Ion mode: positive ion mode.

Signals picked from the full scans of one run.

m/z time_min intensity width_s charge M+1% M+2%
663.667 16.55 2.2e1 6 - - -
487.366 16.55 1.8e1 7 - - -
596.605 16.56 4.5e1 5 - - -
141.966 16.56 2.2e1 8 - - -
726.705 16.56 1.4e1 5 - - -
186.147 16.56 1.4e1 6 - - -
514.520 16.56 1.2e1 4 - - -
560.520 16.57 3.3e1 2 - - -
577.542 16.57 3.0e1 8 - - -
642.594 16.57 2.7e1 14 - - -
593.576 16.57 2.7e1 5 - - -
637.642 16.57 2.3e1 4 - - -
324.325 16.57 1.8e1 3 - - -
236.989 16.57 1.3e1 9 - - -
527.526 16.57 1.1e1 6 - - -
664.667 16.57 4.5e1 7 - - -
602.575 16.57 3.0e1 5 - - -
537.522 16.57 2.8e1 4 - - -
611.633 16.57 2.3e1 4 - - -
362.928 16.57 2.2e1 6 - - -
419.320 16.57 1.7e1 5 - - -
698.663 16.57 1.5e1 6 - - -
660.649 16.58 4.4e1 7 - - -
273.172 16.58 3.9e1 4 - - -
648.652 16.58 3.9e1 3 - - -
666.683 16.58 2.9e1 8 - - -
614.572 16.58 2.7e1 6 - - -
628.572 16.58 2.4e1 8 1 42 -
702.689 16.58 2.2e1 10 - - -
546.494 16.58 2.1e1 5 - - -
511.503 16.58 1.4e1 10 - - -
243.125 16.58 1.1e1 4 - - -
513.530 16.58 1.0e1 5 - - -
646.622 16.59 5.0e1 16 1 58 -
588.542 16.59 3.8e1 6 - - -
441.303 16.59 3.7e1 4 - - -
562.520 16.59 3.2e1 6 - - -
714.692 16.59 1.7e1 7 - - -
355.281 16.59 1.6e1 7 - - -
509.482 16.59 1.2e1 5 - - -
678.687 16.60 3.6e1 4 - - -
586.531 16.60 3.1e1 8 - - -
651.671 16.60 2.6e1 5 - - -
359.247 16.60 1.2e1 6 - - -
259.156 16.60 1.1e1 4 - - -
505.439 16.60 1.0e1 3 - - -
554.566 16.61 4.4e1 11 - - -
646.634 16.61 4.3e1 7 - - -
548.520 16.61 3.4e1 4 - - -
549.517 16.61 2.5e1 13 - - -
716.705 16.61 2.4e1 6 - - -
484.480 16.61 1.3e1 3 - - -
638.205 16.61 1.1e1 4 - - -
607.598 16.62 3.3e1 11 - - -
621.618 16.62 2.7e1 12 - - -
591.570 16.62 2.3e1 2 - - -
684.649 16.62 2.1e1 4 - - -
633.605 16.62 2.0e1 6 - - -
397.297 16.62 1.5e1 5 - - -
644.612 16.62 3.1e1 6 - - -
690.692 16.62 2.8e1 5 - - -
635.635 16.62 2.6e1 4 - - -
698.643 16.62 2.5e1 5 - - -
563.529 16.62 2.4e1 8 - - -
677.672 16.62 2.0e1 4 - - -
532.491 16.62 1.8e1 8 - - -
712.668 16.62 1.3e1 5 - - -
147.932 16.62 1.1e1 11 - - -
545.482 16.62 1.0e1 4 - - -
522.501 16.63 3.1e1 11 - - -
603.556 16.63 2.1e1 4 - - -
496.492 16.63 2.0e1 4 - - -
569.585 16.63 1.8e1 3 - - -
661.472 16.63 1.2e1 8 - - -
129.989 16.64 3.8e1 18 - - -
637.659 16.64 2.5e1 3 - - -
430.911 16.64 2.4e1 5 - - -
601.548 16.64 2.2e1 6 - - -
634.874 16.64 1.0e1 5 - - -
441.308 16.65 3.6e1 7 - - -
593.584 16.65 3.2e1 5 - - -
540.550 16.65 2.8e1 4 - - -
556.580 16.65 2.2e1 5 - - -
680.701 16.65 1.9e1 4 - - -
682.633 16.65 1.5e1 7 - - -
691.707 16.65 1.0e1 5 - - -
632.621 16.66 3.9e1 6 - - -
146.983 16.66 3.4e1 13 - - -
304.978 16.66 2.5e1 6 - - -
399.313 16.66 2.5e1 5 - - -
274.174 16.66 1.2e1 3 - - -
536.516 16.67 4.1e1 8 - - -
619.610 16.67 2.3e1 6 - - -
604.577 16.68 4.8e1 9 - - -
607.591 16.68 4.2e1 7 - - -
560.521 16.68 3.4e1 4 - - -
485.353 16.68 2.1e1 6 - - -
542.559 16.68 1.7e1 3 - - -
652.666 16.68 3.8e1 8 - - -
595.594 16.68 3.3e1 6 - - -
539.536 16.68 2.5e1 6 - - -
217.105 16.68 1.9e1 14 - - -
616.138 16.68 1.9e1 4 - - -
566.898 16.68 1.6e1 4 - - -
170.096 16.68 1.1e1 4 - - -
652.550 16.68 1.1e1 5 - - -
548.514 16.69 3.6e1 3 - - -
436.341 16.69 3.0e1 4 - - -
616.585 16.69 2.9e1 5 - - -
510.500 16.69 2.7e1 5 - - -
690.674 16.69 1.9e1 3 - - -
601.537 16.69 1.5e1 3 - - -
701.688 16.69 1.1e1 4 - - -
605.895 16.70 1.2e1 6 - - -
602.568 16.71 2.8e1 3 - - -
583.614 16.71 2.6e1 5 - - -
647.631 16.71 2.4e1 11 - - -
355.278 16.71 2.3e1 3 - - -
538.543 16.72 3.5e1 9 - - -
656.601 16.72 2.8e1 8 - - -
534.505 16.72 2.7e1 6 - - -
625.201 16.72 2.7e1 7 - - -
371.318 16.72 2.6e1 3 - - -
546.500 16.72 2.2e1 11 - - -
103.954 16.72 1.4e1 4 - - -
585.501 16.72 1.2e1 4 - - -
628.588 16.73 2.2e1 4 - - -
694.723 16.73 2.0e1 7 - - -
542.570 16.73 1.8e1 3 - - -
714.677 16.73 1.8e1 7 - - -
365.890 16.73 1.5e1 9 - - -
136.025 16.73 1.5e1 5 - - -
671.640 16.73 1.3e1 4 - - -
582.597 16.73 4.8e1 13 - - -
540.539 16.73 3.1e1 4 - - -
615.145 16.73 3.0e1 6 - - -
567.567 16.73 2.7e1 6 - - -
631.602 16.73 2.4e1 7 - - -
686.658 16.73 2.3e1 6 - - -
573.514 16.73 1.7e1 10 - - -
528.541 16.73 1.7e1 5 - - -
555.569 16.73 1.6e1 5 - - -
526.534 16.74 4.3e1 11 - - -
182.194 16.74 2.8e1 10 - - -
670.623 16.74 1.9e1 6 - - -
626.207 16.74 1.8e1 5 - - -
558.507 16.74 1.6e1 5 - - -
679.690 16.74 1.6e1 3 - - -
730.727 16.74 1.5e1 3 - - -
624.195 16.75 4.3e1 4 - - -
560.515 16.75 3.0e1 9 - - -
603.573 16.75 2.5e1 5 - - -
638.220 16.75 2.4e1 4 - - -
563.537 16.75 2.4e1 3 - - -
485.362 16.75 2.1e1 5 - - -
442.298 16.75 9.9e0 6 - - -
610.628 16.76 3.8e1 4 - - -
579.571 16.76 3.2e1 6 - - -
601.547 16.76 2.0e1 6 - - -
633.631 16.76 1.6e1 4 - - -
616.574 16.77 4.1e1 10 - - -
524.518 16.77 3.2e1 7 - - -
644.619 16.77 2.8e1 5 - - -
553.540 16.77 2.7e1 9 - - -
556.560 16.77 2.7e1 3 - - -
597.616 16.77 2.6e1 8 - - -
510.504 16.77 2.5e1 2 - - -
649.654 16.77 2.3e1 4 - - -
559.377 16.77 1.4e1 6 - - -
259.154 16.77 1.4e1 6 - - -
538.528 16.78 5.0e1 14 - - -
430.922 16.78 3.0e1 6 - - -
548.519 16.79 3.8e1 8 - - -
534.501 16.79 3.0e1 16 - - -
607.612 16.79 2.5e1 4 - - -
617.568 16.79 2.2e1 5 - - -
587.537 16.79 2.0e1 2 - - -
671.621 16.79 1.7e1 5 - - -
124.089 16.79 1.6e1 11 - - -
197.977 16.79 1.6e1 14 - - -
728.722 16.79 1.5e1 5 - - -
740.717 16.79 1.2e1 5 - - -
527.547 16.79 1.1e1 3 - - -
638.658 16.79 3.3e1 4 - - -
588.552 16.79 3.1e1 12 - - -
637.657 16.79 2.8e1 3 - - -
705.702 16.79 2.0e1 5 - - -
521.481 16.79 1.3e1 4 - - -
541.439 16.79 1.0e1 5 - - -
630.597 16.80 4.6e1 6 - - -
582.591 16.80 4.2e1 8 - - -
645.616 16.80 2.5e1 6 - - -
693.699 16.80 2.1e1 5 - - -
625.643 16.80 1.4e1 3 - - -
726.693 16.80 1.3e1 7 - - -
554.571 16.81 4.4e1 4 - - -
427.297 16.81 3.9e1 15 - - -
616.583 16.81 3.6e1 2 - - -
610.635 16.81 3.6e1 2 - - -
574.527 16.81 3.5e1 7 1 54 -
593.583 16.81 3.4e1 11 - - -
443.334 16.81 3.0e1 15 - - -
569.586 16.81 2.5e1 10 - - -
539.539 16.81 2.3e1 5 - - -
535.497 16.81 2.0e1 5 - - -
429.245 16.81 1.0e1 5 - - -
141.961 16.81 9.7e0 3 - - -
577.555 16.82 2.9e1 4 - - -
659.622 16.82 2.4e1 9 - - -
518.472 16.82 1.8e1 11 - - -
551.535 16.83 2.9e1 11 - - -
561.513 16.83 2.6e1 5 - - -
684.653 16.83 2.2e1 6 - - -
639.660 16.83 1.3e1 4 - - -
243.127 16.83 1.2e1 6 - - -
672.640 16.84 3.3e1 12 - - -
565.550 16.84 3.0e1 16 - - -
605.588 16.84 2.8e1 3 - - -
609.621 16.84 2.6e1 5 - - -
527.538 16.84 1.1e1 4 - - -
662.658 16.84 4.3e1 25 - - -
658.626 16.84 3.6e1 25 - - -
526.525 16.84 3.4e1 6 - - -
635.630 16.84 3.0e1 6 - - -
567.576 16.84 2.7e1 3 - - -
600.545 16.84 2.4e1 12 - - -
440.947 16.84 1.1e1 8 - - -
701.675 16.84 1.0e1 4 - - -
621.608 16.85 3.5e1 7 - - -
469.922 16.85 3.1e1 5 - - -
612.648 16.85 2.0e1 6 - - -
428.282 16.85 1.7e1 4 - - -
519.471 16.85 1.1e1 6 - - -
591.565 16.86 3.0e1 3 - - -
633.610 16.86 2.8e1 2 - - -
236.981 16.86 2.1e1 5 - - -
663.667 16.87 2.7e1 11 - - -
532.490 16.87 2.6e1 3 - - -
583.604 16.87 2.3e1 3 - - -
559.383 16.87 1.7e1 5 - - -
112.085 16.87 1.3e1 6 - - -
511.502 16.87 1.3e1 5 - - -
550.532 16.88 4.9e1 18 - - -
568.579 16.88 4.9e1 29 1 43 -
554.565 16.88 3.6e1 5 - - -
182.190 16.88 2.5e1 7 - - -
677.667 16.88 2.3e1 5 - - -
700.669 16.88 2.0e1 9 - - -
575.414 16.88 1.9e1 4 - - -
394.312 16.88 1.6e1 7 - - -
691.696 16.88 1.4e1 5 - - -
622.425 16.88 1.3e1 4 - - -
579.563 16.89 2.7e1 4 - - -
415.285 16.89 1.8e1 4 - - -
596.606 16.90 5.0e1 10 - - -
678.679 16.90 3.8e1 6 - - -
614.564 16.90 3.2e1 14 - - -
572.514 16.90 2.8e1 9 - - -
688.666 16.90 2.6e1 7 - - -
469.924 16.90 2.3e1 7 - - -
601.538 16.90 2.2e1 4 - - -
679.696 16.90 1.8e1 3 - - -
718.730 16.90 1.6e1 4 - - -
585.512 16.90 1.6e1 5 - - -
392.310 16.90 1.2e1 4 - - -
674.656 16.90 3.8e1 8 - - -
607.592 16.90 3.3e1 8 - - -
563.530 16.90 2.9e1 8 - - -
689.678 16.90 2.4e1 10 - - -
732.729 16.90 1.8e1 6 - - -
610.173 16.90 1.6e1 8 - - -
542.571 16.90 1.5e1 5 - - -
822.538 16.90 1.0e1 6 - - -
618.597 16.91 5.0e1 20 - - -
427.288 16.91 4.6e1 5 - - -
538.527 16.91 4.4e1 7 - - -
623.622 16.91 3.7e1 3 - - -
684.631 16.91 2.5e1 2 - - -
498.490 16.91 1.9e1 5 - - -
564.204 16.91 1.5e1 5 - - -
385.292 16.91 1.1e1 5 - - -
550.190 16.92 3.3e1 4 - - -
600.531 16.92 2.5e1 4 - - -
259.152 16.92 1.4e1 7 - - -
529.386 16.92 1.3e1 10 - - -
415.273 16.92 1.1e1 6 - - -
562.531 16.93 4.2e1 15 - - -
543.123 16.93 3.8e1 5 - - -
539.164 16.93 3.0e1 5 - - -
535.497 16.93 2.5e1 5 - - -
591.556 16.93 2.1e1 4 - - -
575.532 16.93 1.9e1 3 - - -
229.143 16.94 3.4e1 15 - - -
570.602 16.94 3.0e1 11 - - -
586.533 16.94 2.8e1 3 - - -
652.681 16.95 4.2e1 2 - - -
215.129 16.95 3.6e1 22 - - -
573.511 16.95 2.1e1 7 - - -
544.139 16.95 1.4e1 4 - - -
551.188 16.95 1.3e1 3 - - -
629.585 16.95 1.2e1 2 - - -
173.076 16.95 1.1e1 6 - - -
430.915 16.95 3.7e1 10 - - -
524.520 16.95 3.6e1 10 - - -
666.685 16.95 2.9e1 8 - - -
575.411 16.95 2.3e1 4 - - -
484.480 16.95 1.7e1 4 - - -
515.357 16.95 1.6e1 9 - - -
566.900 16.95 1.4e1 3 - - -
705.533 16.95 1.3e1 5 - - -
124.087 16.95 1.1e1 3 - - -
582.594 16.96 4.9e1 11 - - -
536.511 16.96 4.3e1 17 - - -
522.501 16.96 2.9e1 4 - - -
634.879 16.96 1.3e1 5 - - -
385.287 16.96 1.2e1 3 - - -
304.298 16.96 1.1e1 5 - - -
610.620 16.97 4.3e1 10 - - -
540.543 16.97 3.8e1 9 - - -
563.516 16.97 3.2e1 5 - - -
716.700 16.97 3.1e1 5 - - -
546.495 16.97 2.6e1 5 - - -
659.629 16.97 2.4e1 7 - - -
677.658 16.97 2.0e1 7 - - -
640.585 16.97 1.8e1 4 - - -
571.487 16.97 1.3e1 6 - - -
621.604 16.98 4.6e1 5 - - -
630.592 16.98 4.3e1 4 - - -
560.523 16.98 2.8e1 3 - - -
600.539 16.98 2.7e1 6 - - -
508.936 16.98 1.2e1 4 - - -
511.510 16.98 1.0e1 3 - - -
662.650 16.99 4.9e1 6 - - -
602.556 16.99 4.0e1 6 - - -
678.676 16.99 3.7e1 4 - - -
597.617 16.99 2.4e1 11 - - -
583.595 16.99 2.4e1 4 - - -
712.670 16.99 1.5e1 9 - - -
745.731 16.99 1.0e1 3 - - -
676.672 17.00 3.4e1 5 - - -
584.610 17.00 3.4e1 3 - - -
591.565 17.00 3.3e1 4 - - -
401.939 17.00 2.0e1 7 - - -
498.506 17.00 2.0e1 4 - - -
549.516 17.00 1.8e1 4 - - -
118.972 17.00 1.1e1 6 - - -
616.585 17.01 3.1e1 3 - - -
742.722 17.01 1.4e1 5 - - -
170.096 17.01 1.1e1 6 - - -
576.554 17.01 5.1e1 15 - - -
595.590 17.01 3.2e1 6 - - -
391.287 17.01 2.6e1 5 - - -
612.641 17.01 2.5e1 5 - - -
598.629 17.01 2.3e1 4 - - -
136.025 17.01 1.2e1 4 - - -
643.598 17.02 2.0e1 4 - - -
603.414 17.02 1.3e1 4 - - -
644.609 17.03 4.4e1 16 - - -
714.697 17.03 1.8e1 9 - - -
603.571 17.03 1.5e1 4 - - -
673.643 17.04 1.8e1 4 - - -
728.725 17.04 1.3e1 4 - - -
574.524 17.05 3.9e1 12 - - -
303.309 17.05 3.8e1 2 - - -
688.668 17.05 3.4e1 5 - - -
284.185 17.05 3.3e1 3 - - -
569.579 17.05 2.3e1 5 - - -
482.473 17.05 2.2e1 4 - - -
640.669 17.05 1.5e1 5 - - -
822.533 17.05 1.1e1 4 - - -
621.446 17.06 5.0e1 4 - - -
146.983 17.06 2.9e1 17 - - -
821.547 17.06 2.7e1 5 - - -
374.300 17.06 2.3e1 4 - - -
533.472 17.06 2.2e1 8 - - -
254.250 17.06 2.0e1 4 - - -
543.465 17.06 1.7e1 4 - - -
567.336 17.06 1.4e1 4 - - -
149.026 17.06 1.3e1 7 - - -
534.494 17.06 3.2e1 5 - - -
561.504 17.06 3.0e1 4 - - -
193.160 17.06 2.6e1 3 - - -
577.553 17.07 3.1e1 4 - - -
617.583 17.07 2.9e1 3 - - -
236.984 17.07 1.7e1 5 - - -
671.626 17.07 1.7e1 5 - - -
186.156 17.07 1.4e1 6 - - -
102.095 17.07 1.4e1 2 - - -
690.697 17.08 3.7e1 6 - - -
605.577 17.08 3.5e1 15 - - -
651.669 17.08 2.8e1 11 - - -
684.644 17.08 2.4e1 3 - - -
391.281 17.08 2.1e1 4 - - -
557.460 17.08 1.9e1 4 - - -
170.101 17.08 1.1e1 3 - - -
621.620 17.09 2.7e1 4 - - -
700.683 17.09 2.4e1 5 - - -
667.681 17.09 2.2e1 8 - - -
326.886 17.09 1.7e1 4 - - -
400.315 17.09 1.5e1 6 - - -
